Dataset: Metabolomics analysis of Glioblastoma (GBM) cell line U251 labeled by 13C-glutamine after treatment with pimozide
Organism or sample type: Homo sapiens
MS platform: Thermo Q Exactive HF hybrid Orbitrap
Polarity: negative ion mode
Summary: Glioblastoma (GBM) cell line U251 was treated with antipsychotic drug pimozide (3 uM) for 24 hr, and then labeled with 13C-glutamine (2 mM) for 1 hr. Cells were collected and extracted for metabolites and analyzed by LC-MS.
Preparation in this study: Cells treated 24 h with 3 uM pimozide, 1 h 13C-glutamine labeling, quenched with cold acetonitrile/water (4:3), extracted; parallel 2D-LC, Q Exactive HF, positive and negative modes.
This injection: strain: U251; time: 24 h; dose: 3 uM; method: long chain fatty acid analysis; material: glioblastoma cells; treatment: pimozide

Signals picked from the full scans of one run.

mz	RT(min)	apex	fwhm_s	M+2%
265.145	8.83	1.2e5	5	-
345.034	8.83	4.1e5	3	-
359.049	8.84	3.4e5	4	15
467.287	8.84	2.2e5	3	-
283.138	8.84	3.1e5	5	-
208.098	8.84	3.2e5	6	-
297.153	8.84	1.9e5	4	-
281.176	8.84	1.6e5	6	-
331.176	8.84	8.9e4	6	-
247.171	8.85	9.6e4	7	-
365.119	8.85	3.9e5	4	-
285.207	8.85	1.7e5	13	-
397.235	8.86	1.2e5	3	19
415.198	8.86	1.2e5	6	-
373.260	8.86	1.6e5	4	-
562.278	8.89	1.7e5	4	-
448.275	8.89	9.6e4	3	-
499.315	8.89	2.5e5	6	-
630.374	8.93	3.4e5	3	9
556.336	8.93	1.2e5	4	-
635.286	8.94	9.7e4	3	-
600.362	8.95	1.5e5	3	-
485.299	8.95	1.8e5	3	-
285.117	8.95	5.1e5	4	-
219.140	8.95	1.1e5	4	-
311.133	8.96	1.7e5	4	-
216.854	8.98	1.1e5	94	-
341.180	8.98	4.5e5	3	7
685.369	8.98	1.3e5	3	-
671.351	8.99	1.0e5	3	-
255.161	9.00	2.0e5	8	-
219.082	9.00	8.8e4	5	-
448.248	9.00	2.6e5	3	-
598.347	9.01	2.2e5	3	-
311.187	9.01	3.7e5	4	-
625.135	9.01	1.5e5	8	17
211.098	9.02	1.6e5	6	-
527.309	9.04	1.3e5	3	-
337.203	9.04	3.6e5	6	-
291.163	9.04	1.5e5	4	-
215.166	9.05	2.5e5	4	-
485.299	9.07	2.0e5	3	-
490.196	9.08	5.1e5	4	5
495.290	9.08	2.0e5	3	-
335.187	9.08	1.2e5	39	-
313.239	9.08	1.6e5	8	-
555.259	9.08	1.2e5	3	-
315.198	9.09	1.9e5	3	-
378.242	9.09	1.3e5	5	-
257.213	9.10	1.4e5	4	-
448.248	9.10	1.2e5	3	-
276.161	9.10	1.3e5	3	-
556.367	9.10	1.1e5	2	-
542.347	9.10	1.5e5	2	-
474.199	9.11	3.0e5	4	7
455.288	9.12	2.1e5	3	-
265.147	9.12	9.4e4	6	-
465.280	9.12	1.9e5	3	-
355.000	9.12	1.0e5	99	-
252.124	9.12	1.1e5	4	-
580.287	9.13	3.5e5	3	10
529.282	9.13	1.3e5	3	-
608.319	9.14	3.1e5	3	-
530.329	9.14	1.6e5	3	-
564.269	9.14	8.7e4	3	-
452.279	9.14	5.9e5	3	6
556.326	9.14	3.6e5	4	-
502.271	9.14	2.9e5	3	34
516.312	9.14	2.1e5	3	-
594.303	9.14	6.4e5	3	-
764.458	9.14	1.6e5	3	-
257.176	9.14	1.1e5	7	-
609.324	9.14	9.2e4	3	-
551.035	9.15	1.2e5	73	-
253.083	9.15	3.4e5	31	-
638.442	9.15	3.9e5	3	10
579.024	9.16	9.3e4	44	-
225.150	9.16	3.2e5	10	-
337.126	9.16	9.5e4	27	-
283.138	9.17	2.9e5	4	-
300.067	9.17	2.5e5	5	-
267.197	9.17	1.8e5	5	-
377.201	9.17	9.7e4	3	-
470.243	9.17	1.4e5	3	-
433.333	9.18	2.3e5	4	-
490.222	9.18	1.6e5	3	-
426.208	9.18	9.7e4	3	-
253.143	9.18	3.4e5	4	-
499.315	9.18	1.8e5	3	-
227.093	9.18	1.3e5	5	-
375.165	9.18	1.2e5	4	-
267.160	9.18	1.1e5	5	-
317.141	9.18	1.4e5	4	-
313.203	9.18	1.3e5	5	-
333.086	9.18	9.0e4	4	-
239.127	9.19	3.1e5	4	-
404.151	9.19	2.7e5	6	-
347.102	9.19	1.3e5	4	-
271.065	9.19	1.2e5	4	-
299.187	9.19	1.2e5	5	-
374.292	9.19	1.6e5	3	-
353.198	9.19	1.4e5	6	-
388.307	9.19	1.2e5	3	-
390.241	9.19	4.5e5	5	-
473.218	9.19	2.8e5	5	-
358.297	9.20	1.3e5	3	-
459.201	9.20	3.0e5	5	-
381.313	9.22	5.2e5	3	-
382.316	9.23	1.3e5	3	-
741.148	9.23	1.9e5	3	12
440.303	9.23	1.1e5	3	-
251.202	9.24	1.1e5	3	-
570.342	9.24	6.9e5	3	6
283.080	9.25	3.2e5	5	-
538.280	9.27	4.8e5	3	-
315.255	9.27	2.4e5	3	-
521.348	9.27	1.0e5	4	-
507.332	9.27	8.7e4	4	-
405.313	9.27	1.6e5	3	-
268.098	9.28	8.6e4	5	-
448.248	9.28	5.8e5	3	-
540.340	9.29	1.5e5	3	-
267.197	9.29	3.9e5	4	-
483.319	9.29	6.7e5	3	-
701.167	9.29	3.1e5	4	-
255.197	9.30	2.7e5	5	-
613.302	9.30	1.5e5	3	-
609.139	9.30	1.3e5	3	-
543.340	9.30	2.2e5	3	-
271.228	9.30	9.8e4	4	-
499.314	9.32	1.4e5	3	-
524.299	9.33	8.6e4	3	-
381.313	9.33	1.3e5	3	-
604.287	9.34	1.2e5	3	-
768.485	9.34	1.1e5	3	-
580.327	9.34	1.1e5	3	-
632.320	9.34	9.1e4	3	-
608.230	9.34	2.9e5	3	11
533.300	9.34	1.6e5	3	-
618.304	9.34	1.9e5	3	-
476.278	9.34	1.1e5	3	-
685.367	9.35	1.3e5	3	-
671.351	9.35	1.0e5	3	-
519.369	9.36	6.6e5	6	10
505.354	9.36	6.5e5	5	-
428.277	9.36	2.5e5	3	-
323.187	9.36	2.1e5	6	-
357.228	9.36	1.1e5	4	-
360.258	9.37	5.4e5	3	-
482.253	9.37	1.4e5	4	-
416.302	9.37	3.5e5	3	15
227.202	9.37	3.5e5	3	-
498.261	9.37	2.1e5	3	-
607.122	9.37	1.5e5	3	-
430.318	9.38	2.4e5	3	-
391.287	9.39	1.0e5	3	-
624.472	9.39	8.8e4	2	-
408.252	9.39	1.3e5	3	-
431.320	9.39	9.3e4	4	-
557.274	9.39	2.9e5	3	-
195.139	9.39	1.1e5	7	-
466.254	9.39	1.9e5	3	-
480.270	9.39	1.4e5	3	-
514.218	9.39	9.3e4	3	-
406.991	9.39	8.7e4	4	-
498.191	9.40	5.4e5	3	11
311.223	9.40	1.1e5	27	-
434.243	9.40	8.8e4	3	-
461.263	9.40	1.0e5	3	-
696.429	9.41	1.1e5	2	-
404.151	9.41	2.9e5	5	-
594.178	9.41	2.2e5	3	9
526.315	9.41	1.2e5	3	-
667.184	9.41	8.9e4	2	-
516.235	9.41	4.0e5	4	-
609.138	9.41	1.7e5	4	-
537.016	9.41	1.2e5	76	-
435.005	9.42	8.6e4	38	-
790.472	9.42	9.9e4	2	-
412.282	9.42	6.2e5	3	-
610.246	9.42	3.2e5	3	12
535.316	9.42	2.3e5	2	-
620.320	9.42	2.1e5	3	-
770.501	9.42	1.5e5	3	-
478.294	9.42	1.4e5	3	-
606.304	9.42	1.3e5	3	-
528.286	9.42	1.0e5	2	-
582.341	9.42	9.9e4	3	-
322.239	9.43	9.6e4	3	-
381.312	9.43	1.4e5	3	-
269.212	9.44	4.4e5	11	-
669.200	9.44	2.9e5	4	17
367.176	9.44	1.1e5	4	-
651.277	9.44	2.6e5	4	-
637.260	9.44	1.9e5	4	-
479.242	9.44	1.7e5	3	-
569.023	9.44	1.3e5	44	-
572.284	9.44	1.9e5	4	-
374.328	9.44	9.2e4	3	-
355.176	9.45	3.2e5	5	-
399.322	9.45	2.0e5	3	-
392.292	9.45	8.8e4	3	-
510.320	9.45	9.9e4	4	-
229.181	9.45	1.4e5	3	-
788.510	9.45	1.4e5	3	-
628.257	9.46	2.9e5	3	13
546.296	9.46	8.7e4	2	-
652.346	9.46	8.7e4	3	-
496.304	9.46	2.2e5	3	-
638.329	9.46	2.0e5	3	-
518.252	9.46	1.9e5	4	-
624.314	9.46	1.1e5	3	-
450.263	9.46	5.4e5	3	-
619.290	9.46	1.8e5	4	-
600.352	9.46	1.0e5	2	-
469.304	9.47	5.8e5	3	8
239.166	9.47	1.2e5	11	-
281.176	9.48	2.4e5	7	-
207.103	9.48	2.4e5	6	-
498.320	9.48	2.2e5	3	-
507.321	9.48	1.1e5	3	-
357.174	9.48	1.3e5	4	-
265.148	9.49	2.8e5	4	-
512.335	9.49	1.6e5	3	-
279.186	9.49	1.2e5	19	-
372.161	9.49	2.3e5	5	-
534.284	9.49	1.9e5	3	-
227.166	9.49	1.8e5	5	-
548.299	9.49	1.5e5	3	-
593.274	9.50	3.9e5	3	-
495.368	9.50	1.5e5	3	-
481.354	9.50	1.4e5	2	-
345.171	9.50	9.7e4	6	-
242.071	9.50	8.7e4	25	-
617.275	9.51	4.9e5	3	-
508.268	9.51	1.2e5	3	-
223.134	9.52	2.2e5	4	-
222.114	9.52	3.6e5	4	-
455.242	9.53	4.8e5	3	24
535.315	9.53	8.6e4	2	-
241.574	9.53	2.4e5	26	-
610.247	9.53	1.6e5	3	-
620.320	9.53	9.9e4	3	-
185.155	9.53	3.8e5	8	-
511.387	9.53	1.1e5	3	-
476.214	9.53	1.1e5	4	-
285.171	9.53	1.8e5	5	-
249.163	9.54	3.0e5	14	-
298.174	9.54	1.1e5	5	-
484.155	9.55	1.2e5	24	-
299.147	9.55	2.0e5	6	-
397.078	9.55	8.8e4	5	-
483.152	9.56	4.1e5	28	-
309.153	9.56	2.6e5	7	-
635.286	9.56	1.1e5	3	-
359.164	9.56	1.4e5	6	-
394.297	9.56	1.5e5	4	-
365.140	9.56	1.0e5	5	-
408.312	9.57	2.0e5	3	-
422.328	9.57	8.8e4	4	-
651.277	9.57	1.2e5	3	-
267.160	9.57	2.4e5	5	-
408.252	9.58	4.5e5	5	-
711.384	9.58	2.2e5	3	-
697.368	9.58	1.7e5	3	-
669.200	9.58	1.3e5	3	-
216.854	9.58	1.2e5	32	-
637.260	9.58	1.0e5	3	-
311.150	9.58	4.4e5	5	-
528.330	9.58	1.8e5	3	-
300.201	9.58	1.8e5	11	-
315.254	9.58	6.0e5	3	-
299.223	9.58	1.3e5	4	-
699.150	9.59	9.3e4	3	-
379.216	9.60	1.0e5	4	-
554.338	9.60	1.5e5	3	-
535.316	9.60	9.9e4	2	-
324.172	9.61	5.2e5	3	-
610.247	9.61	1.8e5	3	-
594.179	9.61	1.7e5	4	-
620.320	9.61	1.1e5	3	-
526.315	9.61	6.2e5	2	-
540.329	9.61	5.6e5	3	-
516.235	9.61	3.6e5	4	-
482.253	9.61	3.4e5	3	-
398.266	9.61	1.7e5	3	-
257.212	9.61	1.6e5	3	-
258.179	9.62	1.6e5	4	-
498.263	9.63	2.8e5	3	-
442.293	9.63	1.5e5	3	-
496.304	9.63	1.4e5	6	-
440.350	9.63	1.5e5	3	-
556.364	9.63	1.8e5	3	-
253.181	9.63	9.1e4	6	-
542.346	9.63	2.5e5	3	-
510.318	9.63	9.3e4	3	-
225.186	9.64	9.6e4	4	-
285.207	9.64	5.4e5	3	-
534.284	9.64	4.6e5	3	-
239.068	9.64	4.0e5	7	-
493.354	9.64	1.2e5	3	-
548.299	9.64	3.3e5	3	-
479.337	9.64	1.1e5	3	-
283.192	9.65	8.8e4	5	-
311.169	9.65	1.2e5	4	-
669.200	9.65	9.3e4	3	-
269.176	9.65	2.3e5	10	-
550.188	9.65	1.3e5	3	-
518.251	9.66	1.6e5	3	-
345.171	9.66	9.6e4	11	-
651.277	9.66	8.5e4	3	-
355.194	9.66	1.8e5	5	-
281.176	9.66	2.8e5	4	-
587.282	9.68	1.3e5	3	-
586.322	9.68	1.1e5	3	-
351.163	9.68	1.0e5	3	-
523.353	9.68	2.4e5	2	-
509.336	9.69	3.2e5	2	-
585.328	9.69	1.7e5	11	-
562.316	9.69	1.3e5	2	-
576.332	9.69	9.1e4	2	-
413.339	9.70	1.5e5	3	-
508.268	9.70	1.0e5	4	-
408.312	9.70	3.2e5	3	-
394.297	9.70	2.5e5	3	-
422.328	9.70	1.5e5	3	-
247.072	9.70	1.4e5	17	-
487.731	9.70	1.1e5	3	-
279.186	9.70	1.2e5	10	-
612.251	9.70	1.0e5	4	-
558.352	9.70	8.9e4	3	-
621.323	9.71	1.9e5	4	-
601.031	9.71	1.2e5	83	-
699.150	9.71	9.8e4	3	-
528.286	9.71	2.3e5	3	-
770.501	9.71	4.2e5	3	-
478.294	9.71	4.2e5	3	-
606.303	9.71	3.1e5	4	-
620.319	9.72	5.3e5	4	-
542.329	9.72	2.6e5	3	-
634.335	9.72	2.3e5	3	-
556.347	9.72	2.0e5	3	-
790.473	9.72	1.4e5	3	-
544.336	9.72	1.3e5	3	-
582.341	9.72	2.9e5	3	-
479.298	9.72	1.2e5	3	-
607.306	9.72	1.1e5	4	-
583.043	9.72	1.0e5	44	-
530.285	9.72	8.6e4	4	-
494.739	9.72	4.9e5	3	-
555.305	9.72	1.4e5	4	-
741.399	9.72	1.3e5	2	-
484.304	9.72	1.0e5	3	-
633.037	9.72	8.8e4	17	-
526.315	9.73	3.7e5	3	-
423.269	9.73	8.9e4	3	-
453.307	9.73	1.4e5	2	-
467.323	9.73	1.3e5	3	-
527.319	9.73	1.0e5	3	-
676.386	9.73	8.7e4	2	-
197.119	9.73	4.0e5	4	-
587.010	9.73	1.0e5	21	-
555.004	9.74	9.6e4	40	-
454.365	9.74	8.8e4	2	-
323.169	9.74	8.6e4	5	-
372.258	9.74	1.8e5	3	-
357.229	9.74	9.7e4	3	-
523.313	9.75	3.1e5	3	-
315.197	9.75	5.7e5	3	-
519.149	9.75	2.9e5	3	13
509.298	9.75	2.8e5	3	-
279.163	9.76	8.7e4	3	-
572.357	9.76	2.7e5	2	-
637.411	9.76	1.1e5	2	-
524.316	9.76	9.2e4	2	-
729.448	9.76	8.6e4	1	-
316.200	9.76	1.2e5	3	-
586.373	9.76	2.1e5	2	-
763.326	9.77	2.6e5	3	-
573.361	9.77	9.0e4	2	-
301.111	9.77	2.0e5	3	-
216.854	9.77	4.1e5	7	-
363.079	9.78	1.2e5	3	-
367.073	9.78	2.1e5	4	-
482.252	9.78	1.7e5	4	-
359.165	9.78	1.3e5	4	-
764.329	9.78	1.1e5	3	-
441.110	9.78	1.0e5	3	-
217.854	9.78	1.0e5	2	-
347.151	9.79	6.3e5	8	-
594.179	9.79	2.5e5	4	10
782.392	9.79	1.2e5	2	-
327.218	9.79	9.0e4	47	-
516.235	9.79	3.5e5	4	-
518.252	9.79	1.9e5	5	-
356.281	9.79	1.9e5	33	-
435.007	9.79	9.7e4	1	-
573.181	9.79	1.1e5	2	-
379.216	9.79	1.5e5	3	-
488.179	9.79	1.4e5	4	-
